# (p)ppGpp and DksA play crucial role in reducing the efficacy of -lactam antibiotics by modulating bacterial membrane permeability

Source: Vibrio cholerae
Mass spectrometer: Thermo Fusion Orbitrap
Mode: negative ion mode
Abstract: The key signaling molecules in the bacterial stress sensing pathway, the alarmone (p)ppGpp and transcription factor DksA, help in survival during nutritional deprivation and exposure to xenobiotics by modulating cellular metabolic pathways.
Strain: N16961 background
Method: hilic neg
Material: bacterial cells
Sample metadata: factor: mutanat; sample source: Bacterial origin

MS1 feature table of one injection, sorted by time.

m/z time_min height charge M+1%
120.9287 0.76 8.8e3 - -
561.2332 0.79 3.0e4 - -
282.0700 0.79 2.8e4 - -
298.1013 0.82 3.9e4 - -
115.9205 0.82 8.6e3 - -
118.9180 0.82 6.3e3 - -
158.9389 0.82 5.8e3 - -
661.4398 0.85 5.0e4 - -
257.8193 0.85 3.4e4 - -
255.8222 0.85 3.0e4 - -
381.2468 0.88 4.4e4 - -
367.2313 0.88 4.3e4 1 24
363.1252 0.88 3.8e4 - -
341.1796 0.88 3.6e4 1 20
153.8685 0.88 2.4e4 - -
385.1017 0.88 2.4e4 - -
659.4666 0.88 2.3e4 - -
155.8656 0.88 1.7e4 - -
407.1877 0.88 1.5e4 - -
730.5032 0.91 4.1e4 1 38
136.8916 0.91 4.0e4 - -
653.3025 0.91 2.7e4 1 46
469.2845 0.91 2.4e4 - -
395.1302 0.91 2.2e4 - -
279.1640 0.91 2.1e4 - -
183.0116 0.91 2.0e4 - -
326.7507 0.91 1.8e4 - -
404.2194 0.91 1.4e4 - -
393.1721 0.91 8.8e3 - -
309.1535 0.94 5.2e4 - -
321.1746 0.94 4.0e4 - -
307.1590 0.94 1.3e4 - -
733.5034 0.97 4.0e4 1 41
743.4876 0.97 3.6e4 - -
554.3489 0.97 2.1e4 - -
819.4129 0.97 1.8e4 - -
715.4558 0.97 1.6e4 - -
313.1481 0.97 5.8e3 - -
761.4976 1.00 2.6e4 1 53
269.1314 1.00 1.5e4 - -
327.2542 1.03 3.6e4 - -
285.2435 1.03 1.8e4 - -
845.6586 1.06 5.2e4 1 52
171.1026 1.06 5.1e4 - -
627.5209 1.06 3.1e4 - -
315.2541 1.06 2.5e4 - -
165.0192 1.06 2.5e4 - -
625.5049 1.06 2.5e4 - -
299.0263 1.06 1.4e4 - -
287.2228 1.09 5.1e4 - -
685.4636 1.09 4.4e4 2 115
699.4793 1.09 3.8e4 2 120
619.4345 1.09 3.7e4 - -
461.1774 1.09 3.6e4 - -
529.2079 1.09 3.5e4 - -
195.1390 1.09 3.2e4 - -
93.0344 1.09 3.0e4 - -
387.2750 1.09 2.8e4 - -
617.4187 1.09 2.5e4 - -
777.5964 1.09 2.3e4 - -
132.9000 1.09 1.5e4 - -
330.2652 1.11 4.6e4 - -
225.1497 1.11 4.6e4 - -
224.0280 1.11 4.4e4 - -
193.0870 1.11 4.1e4 - -
108.9018 1.11 3.6e4 - -
333.2286 1.11 3.3e4 - -
659.9498 1.11 2.7e4 - -
313.2387 1.11 2.2e4 - -
467.2438 1.11 1.6e4 - -
395.2443 1.14 4.4e4 - -
158.0610 1.14 4.2e4 - -
131.0460 1.14 3.1e4 - -
177.0920 1.14 1.9e4 - -
591.2813 1.17 4.1e4 - -
155.0712 1.17 3.7e4 - -
126.0170 1.17 3.7e4 - -
112.9878 1.17 2.6e4 - -
169.0869 1.17 2.5e4 - -
700.9886 1.17 2.5e4 2 56
167.0364 1.17 2.4e4 - -
315.1452 1.17 1.5e4 - -
313.1658 1.17 1.3e4 - -
371.2077 1.17 8.1e3 - -
660.9572 1.20 5.1e4 - -
153.8685 1.20 4.3e4 - -
565.2198 1.20 2.8e4 - -
155.1076 1.20 2.1e4 - -
146.0246 1.20 2.1e4 - -
285.2073 1.20 2.0e4 - -
333.2074 1.20 1.9e4 - -
99.0450 1.20 1.6e4 - -
215.1289 1.20 1.5e4 - -
150.0018 1.20 1.4e4 - -
373.1869 1.20 1.2e4 - -
287.1501 1.20 7.7e3 - -
128.9594 1.23 5.2e4 - -
129.0192 1.23 4.9e4 - -
762.4931 1.23 4.3e4 - -
317.1607 1.23 3.4e4 - -
305.1607 1.23 3.4e4 - -
772.5138 1.23 3.2e4 - -
113.0606 1.23 3.0e4 - -
185.0819 1.23 2.6e4 - -
199.1339 1.23 2.3e4 - -
241.1083 1.23 2.0e4 - -
141.0920 1.23 1.9e4 - -
241.1445 1.23 1.9e4 - -
201.1133 1.23 1.8e4 - -
71.0136 1.23 1.6e4 - -
289.1659 1.23 1.6e4 - -
375.2026 1.23 1.6e4 - -
83.0249 1.23 1.5e4 - -
299.1501 1.23 1.4e4 - -
85.0293 1.23 1.3e4 - -
136.0402 1.23 1.1e4 - -
329.1608 1.23 1.1e4 - -
357.1920 1.23 8.8e3 - -
387.2027 1.23 8.0e3 - -
659.4484 1.26 3.9e4 - -
177.0556 1.26 3.1e4 - -
185.1183 1.26 2.3e4 - -
369.1921 1.26 2.1e4 - -
744.4816 1.26 1.9e4 - -
259.1553 1.26 1.8e4 - -
227.1290 1.26 1.7e4 - -
243.1239 1.26 1.6e4 - -
197.0819 1.26 1.2e4 - -
259.1189 1.26 1.0e4 - -
327.1450 1.26 1.0e4 - -
315.1814 1.26 1.0e4 - -
159.0661 1.26 9.7e3 - -
343.1764 1.26 8.9e3 - -
271.1189 1.26 8.0e3 - -
345.2284 1.26 6.9e3 - -
362.2468 1.29 5.2e4 - -
327.2291 1.29 5.0e4 - -
159.1025 1.29 5.0e4 - -
401.3022 1.29 4.8e4 - -
145.0869 1.29 4.6e4 - -
157.0869 1.29 4.3e4 - -
74.0245 1.29 4.2e4 - -
422.2315 1.29 3.9e4 - -
214.1449 1.29 3.9e4 - -
704.4876 1.29 3.9e4 1 45
313.1294 1.29 3.8e4 - -
372.2506 1.29 3.7e4 - -
241.0732 1.29 3.7e4 - -
329.2335 1.29 3.7e4 - -
691.5124 1.29 3.1e4 1 33
313.1196 1.29 3.0e4 - -
179.0349 1.29 2.9e4 - -
145.0498 1.29 2.6e4 - -
199.0976 1.29 2.6e4 - -
187.0975 1.29 2.5e4 - -
80.9166 1.29 2.5e4 - -
245.1396 1.29 2.3e4 - -
215.0925 1.29 2.2e4 - -
480.3099 1.29 2.1e4 - -
173.1182 1.29 1.9e4 - -
702.4720 1.29 1.8e4 - -
227.0926 1.29 1.5e4 - -
171.0661 1.29 1.5e4 - -
257.1396 1.29 1.5e4 - -
273.1345 1.29 1.4e4 - -
196.9948 1.29 1.4e4 - -
678.4726 1.29 1.3e4 - -
407.2205 1.29 1.2e4 - -
217.1082 1.29 1.1e4 - -
127.0763 1.29 1.1e4 - -
436.2412 1.29 1.0e4 - -
127.0399 1.32 5.0e4 - -
161.0818 1.32 3.8e4 - -
259.1090 1.32 3.8e4 - -
238.0722 1.32 3.0e4 - -
172.0978 1.32 3.0e4 - -
548.2398 1.32 2.3e4 - -
787.4732 1.32 2.2e4 - -
730.5035 1.32 1.7e4 - -
157.0505 1.32 1.5e4 - -
229.1445 1.32 1.2e4 - -
275.1039 1.32 1.2e4 - -
226.0721 1.32 1.2e4 - -
494.3350 1.35 4.7e4 - -
533.2532 1.35 4.7e4 - -
243.1715 1.35 4.6e4 - -
531.2553 1.35 4.4e4 - -
224.1657 1.35 2.3e4 - -
760.4539 1.35 2.2e4 - -
772.4540 1.35 2.0e4 1 39
812.4867 1.35 1.9e4 - -
158.0821 1.35 1.7e4 - -
646.3375 1.35 1.4e4 - -
378.2170 1.35 1.1e4 - -
236.9714 1.35 1.1e4 - -
299.1977 1.35 1.0e4 - -
770.4957 1.35 8.1e3 - -
762.4251 1.38 4.4e4 1 47
201.0255 1.38 4.4e4 - -
157.9941 1.38 4.3e4 - -
451.3291 1.38 3.4e4 - -
499.6496 1.38 2.4e4 - -
385.2475 1.38 2.0e4 - -
239.1402 1.38 1.9e4 - -
614.2733 1.38 1.8e4 - -
442.2561 1.38 1.6e4 - -
788.4408 1.38 1.5e4 - -
508.6547 1.38 1.5e4 - -
510.3119 1.38 1.5e4 - -
339.0883 1.38 1.3e4 - -
456.3083 1.38 1.2e4 - -
272.1634 1.38 1.1e4 - -
513.3297 1.38 9.5e3 - -
737.4130 1.38 8.1e3 - -
232.9755 1.41 4.2e4 - -
500.6579 1.41 2.5e4 1 44
202.9874 1.41 2.5e4 - -
514.6732 1.41 1.8e4 2 35
179.0381 1.41 1.6e4 - -
313.1771 1.41 1.6e4 - -
488.2815 1.41 1.6e4 - -
513.6653 1.41 1.5e4 - -
176.0386 1.41 1.5e4 - -
509.6629 1.41 9.8e3 - -
286.1792 1.41 9.6e3 - -
452.2382 1.41 9.4e3 - -
95.0249 1.41 9.1e3 - -
343.2240 1.41 9.0e3 - -
187.0098 1.41 8.5e3 - -
377.2161 1.41 8.5e3 - -
685.4637 1.41 8.1e3 - -
203.0230 1.41 6.4e3 - -
167.8775 1.41 5.3e3 - -
88.0402 1.41 5.0e3 - -
673.4634 1.44 4.4e4 1 47
133.0505 1.44 4.2e4 - -
137.0243 1.44 4.0e4 - -
486.3187 1.44 3.8e4 - -
434.2332 1.44 3.4e4 1 27
375.2193 1.44 3.2e4 - -
686.9732 1.44 3.1e4 1 42
547.3172 1.44 2.2e4 - -
397.2280 1.44 2.1e4 - -
91.0035 1.44 1.5e4 - -
672.4557 1.44 1.4e4 2 100
671.4663 1.44 1.2e4 - -
124.0402 1.44 9.9e3 - -
262.1347 1.44 7.9e3 - -
88.0038 1.44 7.5e3 - -
91.0300 1.44 7.3e3 - -
846.6620 1.44 7.1e3 - -
571.2546 1.44 6.9e3 - -
118.9306 1.47 4.3e4 - -
99.0086 1.47 4.2e4 - -
131.0348 1.47 2.9e4 - -
234.9759 1.47 2.8e4 - -
456.1809 1.47 2.2e4 - -
569.2651 1.47 1.6e4 - -
119.0169 1.47 1.5e4 - -
229.9889 1.47 1.3e4 - -
134.9433 1.47 1.3e4 - -
660.9578 1.47 1.2e4 - -
143.9155 1.47 1.1e4 - -
699.4795 1.47 1.1e4 2 94
458.1708 1.47 1.0e4 - -
300.8694 1.47 1.0e4 - -
162.0785 1.47 8.4e3 - -
227.0050 1.47 7.9e3 - -
114.0195 1.47 7.0e3 - -
391.0211 1.47 6.5e3 - -
118.9693 1.47 5.9e3 - -
132.9463 1.50 4.7e4 - -
288.1567 1.50 1.6e4 - -
120.9276 1.50 1.5e4 - -
135.9208 1.50 1.4e4 - -
102.9566 1.50 1.4e4 - -
158.9950 1.50 1.0e4 - -
93.0344 1.50 9.1e3 - -
109.0406 1.50 8.8e3 - -
279.2331 1.50 6.0e3 - -
164.0022 1.50 5.9e3 - -
118.0409 1.50 5.0e3 - -
155.0016 1.53 4.7e4 - -
96.9696 1.53 4.5e4 - -
155.8655 1.53 4.1e4 - -
673.9652 1.53 3.3e4 2 63
259.8164 1.53 2.9e4 - -
587.2312 1.53 2.4e4 - -
474.1471 1.53 2.3e4 - -
201.8020 1.53 2.1e4 - -
138.0559 1.53 2.0e4 - -
117.9285 1.53 1.4e4 - -
119.9468 1.53 1.2e4 - -
121.0404 1.53 9.5e3 - -
185.1547 1.53 6.2e3 - -
685.9656 1.53 5.5e3 - -
408.6268 1.56 5.1e4 - -
406.6296 1.56 4.9e4 - -
482.5595 1.56 4.2e4 - -
316.7230 1.56 4.1e4 - -
480.5622 1.56 3.8e4 - -
336.6915 1.56 3.7e4 - -
484.5568 1.56 3.4e4 - -
318.7202 1.56 3.2e4 - -
118.9181 1.56 3.2e4 - -
137.8918 1.56 2.9e4 - -
314.7259 1.56 2.9e4 - -
242.7903 1.56 2.6e4 - -
410.6242 1.56 2.6e4 - -
390.6555 1.56 2.3e4 - -
556.4920 1.56 2.2e4 - -
232.0827 1.56 2.2e4 - -
404.6323 1.56 2.2e4 - -
558.4894 1.56 2.0e4 - -
306.1592 1.56 1.9e4 - -
554.4946 1.56 1.8e4 - -
466.5854 1.56 1.8e4 - -
158.8466 1.56 1.8e4 - -
262.7590 1.56 1.7e4 - -
392.6528 1.56 1.7e4 - -
240.7933 1.56 1.7e4 - -
98.9667 1.56 1.5e4 - -
503.3008 1.56 1.5e4 - -
320.7176 1.56 1.4e4 - -
542.5154 1.56 1.4e4 - -
166.8605 1.56 1.3e4 - -
845.6588 1.56 1.3e4 - -
478.5650 1.56 1.2e4 - -
540.5181 1.56 1.2e4 - -
244.7874 1.56 1.2e4 - -
632.4219 1.56 1.2e4 - -
330.2037 1.56 1.1e4 - -
388.2010 1.56 1.1e4 - -
338.6888 1.56 1.1e4 - -
560.4868 1.56 1.0e4 - -
700.9890 1.56 9.9e3 - -
135.9709 1.56 9.8e3 - -
186.1136 1.56 9.2e3 - -
192.9586 1.56 9.1e3 - -
106.0409 1.56 8.9e3 - -
704.3575 1.56 8.6e3 - -
646.4542 1.56 8.1e3 - -
616.3855 1.56 8.0e3 - -
405.2276 1.56 7.6e3 - -
130.0872 1.56 7.6e3 - -
203.0496 1.56 7.3e3 - -
747.5196 1.56 7.3e3 - -
168.9135 1.56 7.3e3 - -
275.1041 1.56 7.3e3 - -
718.4750 1.56 6.8e3 - -
643.4349 1.56 6.8e3 - -
114.9339 1.56 6.7e3 - -
387.2754 1.56 6.4e3 - -
308.1563 1.56 6.2e3 - -
166.8348 1.59 3.9e4 - -
94.9807 1.59 3.8e4 - -
222.9681 1.59 3.6e4 - -
194.9059 1.59 3.3e4 - -
166.8365 1.59 3.2e4 - -
164.8378 1.59 3.0e4 - -
115.9205 1.59 3.0e4 - -
132.9000 1.59 3.0e4 - -
208.9346 1.59 2.9e4 - -
277.0599 1.59 2.4e4 - -
186.8285 1.59 2.3e4 - -
166.9836 1.59 2.1e4 - -
161.8422 1.59 2.1e4 - -
295.0517 1.59 1.9e4 - -
182.0458 1.59 1.8e4 - -
736.4096 1.59 1.7e4 - -
159.8450 1.59 1.6e4 - -
202.9605 1.59 1.5e4 - -
277.0962 1.59 1.5e4 - -
168.8319 1.59 1.5e4 - -
163.8393 1.59 1.4e4 - -
168.8575 1.59 1.3e4 - -
100.9334 1.59 1.2e4 - -
159.0298 1.59 1.2e4 - -
257.1144 1.59 1.2e4 - -
681.4272 1.59 1.1e4 - -
326.1879 1.59 1.0e4 - -
300.1931 1.59 9.8e3 - -
333.0566 1.59 9.1e3 - -
230.0671 1.59 9.0e3 - -
179.0924 1.59 8.6e3 - -
144.9233 1.59 8.5e3 - -
279.0569 1.59 7.9e3 - -
116.0715 1.59 7.0e3 - -
162.0229 1.59 6.5e3 - -
181.0506 1.62 2.6e4 - -
275.1171 1.62 2.0e4 - -
161.0091 1.62 1.6e4 - -
265.1327 1.62 1.5e4 - -
210.9316 1.62 1.1e4 - -
134.8647 1.62 1.0e4 - -
196.0382 1.62 7.2e3 - -
277.1140 1.62 6.7e3 - -
234.1581 1.62 6.2e3 - -
158.9390 1.65 4.7e4 - -
282.0752 1.65 1.3e4 - -
